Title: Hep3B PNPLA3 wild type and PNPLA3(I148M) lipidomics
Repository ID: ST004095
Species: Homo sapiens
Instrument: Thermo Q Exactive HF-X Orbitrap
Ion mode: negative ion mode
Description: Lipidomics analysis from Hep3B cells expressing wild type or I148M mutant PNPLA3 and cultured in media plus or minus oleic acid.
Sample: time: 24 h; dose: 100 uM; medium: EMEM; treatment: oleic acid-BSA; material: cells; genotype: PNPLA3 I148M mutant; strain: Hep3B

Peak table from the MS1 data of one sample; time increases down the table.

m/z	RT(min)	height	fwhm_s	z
786.602	16.64	1.3e5	11	1
736.585	16.64	7.4e4	51	-
824.580	16.64	4.0e4	5	-
624.593	16.67	2.0e5	5	1
485.000	16.67	1.5e5	311	-
1191.781	16.67	1.2e5	17	1
848.617	16.67	8.2e4	9	1
400.909	16.67	4.3e4	27	-
666.603	16.69	2.1e5	6	1
796.630	16.69	1.1e5	5	-
728.642	16.69	1.0e5	6	1
229.906	16.69	5.1e4	34	-
797.647	16.69	5.0e4	8	-
372.902	16.69	4.5e4	24	-
1340.240	16.71	2.5e5	5	1
778.660	16.71	2.0e5	5	1
692.952	16.71	1.6e5	5	1
1330.211	16.71	1.3e5	5	1
972.737	16.71	1.2e5	5	1
452.923	16.71	1.1e5	53	-
692.272	16.71	1.1e5	5	1
486.997	16.71	8.1e4	45	-
874.654	16.71	6.5e4	10	-
859.630	16.71	6.1e4	13	-
718.617	16.71	6.0e4	5	-
624.870	16.71	5.4e4	9	-
760.209	16.71	5.4e4	5	-
235.932	16.71	5.3e4	5	-
230.986	16.71	5.0e4	9	-
1397.888	16.71	4.9e4	8	-
302.828	16.71	4.8e4	8	-
265.148	16.71	4.4e4	43	-
525.490	16.71	4.3e4	18	-
1043.620	16.71	4.1e4	11	-
244.985	16.72	1.5e5	280	-
654.605	16.72	1.1e5	5	-
760.990	16.72	9.6e4	5	-
202.939	16.72	7.9e4	41	-
302.832	16.72	6.8e4	6	-
214.395	16.73	1.7e5	8	-
687.339	16.73	1.3e5	4	-
1086.728	16.73	1.2e5	7	1
697.963	16.73	1.1e5	5	-
692.301	16.73	8.6e4	5	-
539.505	16.73	6.5e4	70	-
790.601	16.73	4.2e4	7	-
913.663	16.76	3.6e5	17	1
836.617	16.76	3.1e5	6	1
785.653	16.78	1.5e5	16	1
981.650	16.78	1.3e5	13	1
826.679	16.78	1.2e5	5	1
991.903	16.78	1.1e5	6	1
1059.891	16.78	9.3e4	6	1
1049.638	16.78	8.2e4	17	1
1001.842	16.78	6.7e4	4	1
1125.848	16.78	6.2e4	5	1
940.671	16.80	9.4e4	5	1
732.592	16.80	7.4e4	6	-
862.656	16.80	4.1e4	4	-
758.607	16.82	1.4e5	7	1
649.514	16.82	9.2e4	83	-
723.593	16.82	7.1e4	5	-
680.621	16.82	5.4e4	5	-
1182.810	16.84	1.0e5	6	1
882.704	16.85	3.8e5	5	1
950.691	16.85	7.0e4	5	1
640.580	16.87	8.8e4	5	1
764.586	16.87	7.0e4	4	1
975.633	16.87	4.1e4	12	-
752.642	16.88	5.3e4	5	-
801.621	16.90	1.9e5	7	-
741.652	16.90	9.6e4	6	1
850.635	16.90	5.0e4	11	-
708.608	16.91	7.3e4	7	-
698.631	16.91	4.4e4	10	-
809.640	16.93	8.1e4	7	1
894.620	16.96	2.1e5	7	1
962.608	16.96	7.3e4	9	1
762.600	16.98	1.7e5	14	1
1057.748	16.98	7.9e4	11	1
844.645	16.98	4.7e4	21	-
796.630	16.98	4.5e4	7	-
1083.764	16.99	2.8e5	9	1
748.608	16.99	2.4e5	6	1
680.620	16.99	2.2e5	6	1
1194.810	16.99	1.6e5	8	1
706.636	16.99	1.3e5	6	1
1095.853	16.99	1.3e5	55	-
774.623	16.99	1.0e5	5	1
728.642	16.99	5.3e4	9	-
214.395	17.04	6.3e4	5	-
874.634	17.06	4.0e5	6	1
300.096	17.06	1.2e5	106	-
810.682	17.07	2.9e5	6	1
873.678	17.07	1.9e5	5	1
848.657	17.07	1.4e5	5	1
992.663	17.07	1.2e5	6	1
1096.857	17.07	9.9e4	48	-
971.668	17.07	7.4e4	3	-
970.668	17.07	7.4e4	6	-
781.608	17.08	8.4e4	30	-
206.942	17.08	4.6e4	36	-
766.618	17.10	1.7e5	6	1
204.940	17.10	1.3e5	154	-
774.601	17.10	1.2e5	6	1
698.631	17.10	1.1e5	6	1
778.612	17.10	1.1e5	6	1
953.694	17.10	1.0e5	13	-
1411.903	17.10	7.4e4	6	1
771.640	17.10	7.1e4	7	1
920.676	17.10	6.3e4	18	-
457.389	17.10	4.0e4	13	-
831.596	17.12	8.1e4	57	-
218.878	17.12	5.8e4	45	-
619.479	17.12	4.4e4	11	-
214.393	17.13	9.5e4	6	-
921.679	17.13	6.2e4	14	-
936.593	17.13	5.8e4	5	-
582.881	17.13	4.5e4	54	-
840.621	17.13	4.3e4	27	-
868.605	17.15	1.4e5	6	1
954.698	17.15	6.0e4	16	-
242.994	17.15	5.1e4	28	-
1059.764	17.15	4.6e4	9	1
859.640	17.15	4.1e4	4	-
847.688	17.16	1.3e5	6	1
241.996	17.16	1.2e5	110	-
744.595	17.16	5.7e4	8	-
520.910	17.18	1.2e5	48	-
983.732	17.18	7.8e4	13	1
838.635	17.18	4.0e4	6	-
721.587	17.21	4.2e4	49	-
820.645	17.22	1.3e5	19	-
696.608	17.22	7.2e4	6	-
723.627	17.22	7.1e4	7	-
1077.736	17.22	4.4e4	6	-
736.612	17.24	2.1e5	5	1
690.641	17.24	4.9e4	7	-
359.071	17.24	4.7e4	55	-
982.673	17.24	4.7e4	18	-
888.671	17.25	3.5e5	21	1
668.620	17.25	2.7e5	6	1
705.577	17.27	7.2e4	41	1
811.582	17.27	7.0e4	129	1
872.639	17.29	1.3e5	16	1
821.649	17.29	8.1e4	22	1
770.574	17.29	6.8e4	103	-
1035.764	17.30	1.3e5	7	1
918.617	17.30	1.2e5	6	1
695.637	17.30	9.5e4	5	-
997.673	17.30	8.4e4	14	-
847.663	17.30	5.3e4	19	-
650.517	17.30	4.1e4	45	-
989.650	17.31	1.4e5	13	1
890.670	17.31	1.1e5	22	1
510.497	17.31	1.0e5	118	-
685.506	17.31	8.0e4	39	1
973.671	17.31	7.4e4	14	1
1012.648	17.31	4.6e4	13	-
1041.659	17.31	4.3e4	16	1
940.701	17.31	4.1e4	13	-
1063.654	17.33	2.0e5	17	1
876.644	17.33	1.3e5	5	1
943.653	17.33	8.9e4	13	1
795.636	17.33	7.2e4	18	-
778.639	17.33	6.4e4	14	-
1125.623	17.33	6.0e4	15	-
1674.382	17.33	5.4e4	9	1
945.728	17.33	5.1e4	12	-
816.609	17.33	4.1e4	13	-
1059.889	17.34	1.7e5	6	1
1029.869	17.34	1.3e5	9	1
1001.841	17.34	1.2e5	6	1
860.159	17.34	4.9e4	16	-
979.693	17.34	4.0e4	9	-
801.621	17.36	4.1e5	8	1
995.666	17.36	4.0e5	16	1
896.676	17.36	1.6e5	21	1
991.902	17.36	1.6e5	6	1
1131.641	17.36	1.1e5	18	-
1057.637	17.36	9.5e4	16	1
1125.849	17.36	8.8e4	8	1
868.606	17.36	8.2e4	6	-
917.650	17.36	5.4e4	16	-
1193.610	17.36	4.5e4	19	1
780.635	17.37	1.6e5	5	1
712.646	17.37	1.2e5	6	1
911.706	17.37	4.8e4	13	-
986.757	17.37	4.6e4	8	-
699.495	17.37	4.6e4	6	-
1267.615	17.37	4.3e4	18	-
713.538	17.39	6.0e4	72	-
664.625	17.40	3.3e5	5	1
1208.825	17.40	2.6e5	6	1
732.613	17.40	1.7e5	5	1
849.662	17.40	1.2e5	13	-
1132.644	17.40	6.1e4	15	1
862.654	17.40	5.1e4	20	1
782.611	17.40	5.1e4	49	-
985.637	17.40	4.2e4	16	-
634.614	17.42	2.5e5	7	1
524.513	17.42	8.9e4	107	-
1199.628	17.42	7.2e4	14	-
1126.628	17.42	4.6e4	20	-
509.494	17.43	2.9e5	145	-
697.610	17.43	2.7e5	6	1
794.598	17.43	1.4e5	6	1
876.684	17.43	5.9e4	15	-
922.690	17.43	5.2e4	26	1
826.633	17.45	1.9e5	7	1
710.628	17.45	1.7e5	4	-
778.616	17.45	9.3e4	4	1
741.569	17.45	4.1e4	36	-
668.621	17.46	1.3e5	6	1
1310.121	17.49	3.6e5	6	1
248.972	17.49	1.5e5	38	-
1378.108	17.49	1.3e5	7	1
1291.156	17.51	7.0e4	4	1
1290.152	17.51	5.3e4	5	-
1023.765	17.51	4.4e4	7	1
662.611	17.52	7.6e4	4	1
694.635	17.54	1.1e5	5	-
764.607	17.54	4.8e4	19	1
870.705	17.55	1.1e5	6	1
866.665	17.57	1.5e5	34	1
348.954	17.57	5.9e4	78	-
248.945	17.57	4.7e4	25	-
792.619	17.60	6.3e4	4	-
1046.773	17.61	4.4e4	6	1
706.636	17.63	3.1e5	5	1
774.623	17.63	1.9e5	5	1
814.636	17.63	1.5e5	7	1
696.608	17.63	4.3e4	5	-
852.649	17.64	1.6e5	6	1
758.608	17.64	1.2e5	6	1
762.598	17.67	1.6e5	29	-
784.623	17.67	1.6e5	7	1
710.622	17.69	1.5e5	6	1
737.641	17.69	1.1e5	6	1
834.629	17.69	9.2e4	6	1
674.644	17.69	5.7e4	5	-
720.613	17.72	2.7e5	5	1
214.390	17.72	4.8e4	6	-
694.636	17.73	4.1e5	6	-
652.625	17.73	3.8e5	5	1
762.626	17.73	2.3e5	5	1
1085.780	17.73	7.2e4	8	1
696.643	17.73	5.2e4	5	-
1006.785	17.73	4.8e4	6	-
682.637	17.77	1.3e5	6	1
750.624	17.77	1.2e5	6	1
567.536	17.77	5.0e4	84	-
719.587	17.78	1.0e5	139	-
985.748	17.78	7.3e4	9	1
747.615	17.81	1.5e5	13	-
786.639	17.81	8.2e4	9	1
1079.752	17.81	5.7e4	10	1
1105.767	17.84	1.5e5	6	1
1173.753	17.84	6.3e4	5	-
777.547	17.88	5.4e4	7	-
854.665	17.89	3.0e5	6	1
668.613	17.89	8.5e4	5	-
694.305	17.89	7.9e4	5	-
689.331	17.89	6.4e4	5	-
582.881	17.89	5.8e4	20	-
334.997	17.89	5.6e4	6	-
792.618	17.89	5.6e4	8	-
581.138	17.89	4.7e4	7	-
468.897	17.89	4.3e4	17	-
780.673	17.90	1.3e5	5	1
214.390	17.90	9.3e4	9	-
514.893	17.90	7.6e4	39	-
1334.242	17.90	7.5e4	4	-
1336.244	17.90	7.1e4	5	-
694.986	17.90	7.0e4	4	-
203.941	17.90	6.8e4	15	-
700.003	17.90	5.5e4	5	-
728.557	17.90	5.2e4	5	-
302.832	17.90	4.1e4	9	-
873.708	17.92	3.0e5	17	1
523.510	17.92	2.0e5	157	-
884.721	17.92	1.6e5	5	-
1393.914	17.92	5.7e4	23	1
624.868	17.92	4.1e4	14	-
682.637	17.96	4.7e4	6	-
875.715	17.98	5.2e4	17	-
750.624	17.98	4.0e4	4	-
844.596	18.03	1.0e5	62	-
720.590	18.03	4.9e4	82	-
802.634	18.04	1.4e5	6	1
845.599	18.07	4.2e4	48	-
860.591	18.09	1.8e5	71	-
843.593	18.09	1.6e5	77	-
720.652	18.09	1.4e5	6	1
896.636	18.09	1.3e5	7	1
788.639	18.09	1.2e5	5	1
964.624	18.09	4.9e4	7	1
708.652	18.12	1.3e5	6	-
776.639	18.12	9.8e4	6	-
1343.901	18.12	9.5e4	11	1
988.774	18.12	4.2e4	7	-
1469.947	18.15	4.1e4	12	-
764.640	18.18	1.4e5	6	1
666.641	18.18	1.2e5	6	1
861.593	18.18	7.2e4	82	1
734.629	18.18	6.4e4	5	-
696.652	18.20	2.3e5	6	1
1420.935	18.22	1.1e5	13	-
1391.900	18.22	7.3e4	7	1
684.958	18.22	4.7e4	7	-
816.650	18.25	4.1e4	6	1
236.930	18.26	1.5e5	218	-
1417.915	18.31	1.6e5	9	1
697.965	18.31	7.2e4	7	2
1485.903	18.31	6.3e4	8	1
1553.888	18.31	4.9e4	7	1
698.623	18.32	4.6e4	5	1
776.639	18.34	2.6e5	6	1
1445.946	18.34	2.3e5	14	1
697.464	18.35	8.0e4	9	1
696.652	18.38	1.8e5	6	1
764.640	18.38	6.4e4	6	-
249.034	18.40	4.6e4	20	-
762.601	18.41	1.9e5	85	-
710.471	18.41	1.1e5	7	2
942.719	18.41	9.6e4	18	1
1443.931	18.43	2.2e5	9	1
538.529	18.43	9.9e4	90	-
706.673	18.43	8.2e4	4	-
1579.905	18.43	4.2e4	8	1
1065.811	18.44	1.2e5	6	1
1471.962	18.46	1.5e5	15	1
234.929	18.46	9.4e4	191	-
1511.917	18.46	7.1e4	8	1
1039.795	18.47	4.0e5	6	1
887.723	18.47	1.6e5	21	-
738.583	18.47	4.5e4	21	-
1383.933	18.49	1.0e5	10	1
842.666	18.49	6.0e4	4	-
1013.780	18.50	8.1e4	10	1
582.531	18.50	4.6e4	15	-
773.642	18.50	4.4e4	14	-
818.726	18.50	4.2e4	5	-
537.525	18.52	2.7e5	120	-
888.725	18.52	1.0e5	20	1
820.739	18.52	7.0e4	5	1
248.945	18.52	5.8e4	52	-
504.937	18.52	4.4e4	52	-
723.981	18.52	4.1e4	18	-
1469.946	18.53	1.5e5	8	1
230.931	18.53	8.3e4	98	-
248.889	18.53	5.0e4	20	-
874.690	18.55	6.9e4	29	-
714.624	18.55	4.4e4	39	-
1409.949	18.56	1.8e5	9	1
846.756	18.56	4.4e4	5	-
1431.931	18.58	4.5e4	8	1
723.480	18.58	4.5e4	8	-
748.646	18.59	2.3e5	4	1
916.703	18.59	1.1e5	30	-
1345.916	18.61	9.1e4	11	1
848.676	18.62	8.5e4	29	1
1393.914	18.64	8.6e4	11	1
917.706	18.65	7.3e4	19	1
722.668	18.67	2.8e5	8	1
1435.969	18.67	1.2e5	8	1
790.655	18.67	1.1e5	8	1
1497.974	18.67	5.9e4	16	1
890.686	18.67	5.8e4	28	1
712.638	18.68	4.1e4	5	-
985.797	18.68	4.0e4	19	-
1487.918	18.70	8.4e4	10	1
248.972	18.71	1.4e5	51	-
1555.906	18.71	6.1e4	9	-
1419.930	18.73	3.0e5	11	1
735.582	18.73	2.1e5	154	-
698.472	18.73	9.6e4	6	2
1011.811	18.73	7.5e4	12	1
715.613	18.74	7.2e4	89	-
242.176	18.74	5.4e4	31	-
1556.909	18.75	5.2e4	8	-
595.568	18.75	5.1e4	80	-
763.604	18.78	1.1e5	85	-
859.589	18.80	3.0e5	107	-
1474.982	18.80	2.3e5	12	-
711.480	18.80	1.5e5	9	2
629.443	18.80	5.3e4	40	-
748.619	18.80	5.2e4	22	-
1495.962	18.80	4.2e4	12	1
1513.934	18.81	1.7e5	8	1
846.757	18.81	9.1e4	5	1
839.619	18.81	9.1e4	76	-
1581.920	18.81	8.9e4	8	1
1649.909	18.81	4.7e4	10	1
834.756	18.83	1.3e5	5	1
473.283	18.83	9.8e4	27	1
820.741	18.83	6.2e4	8	-
597.546	18.83	5.7e4	22	-
856.682	18.86	5.8e4	7	-
812.586	18.86	4.2e4	30	-
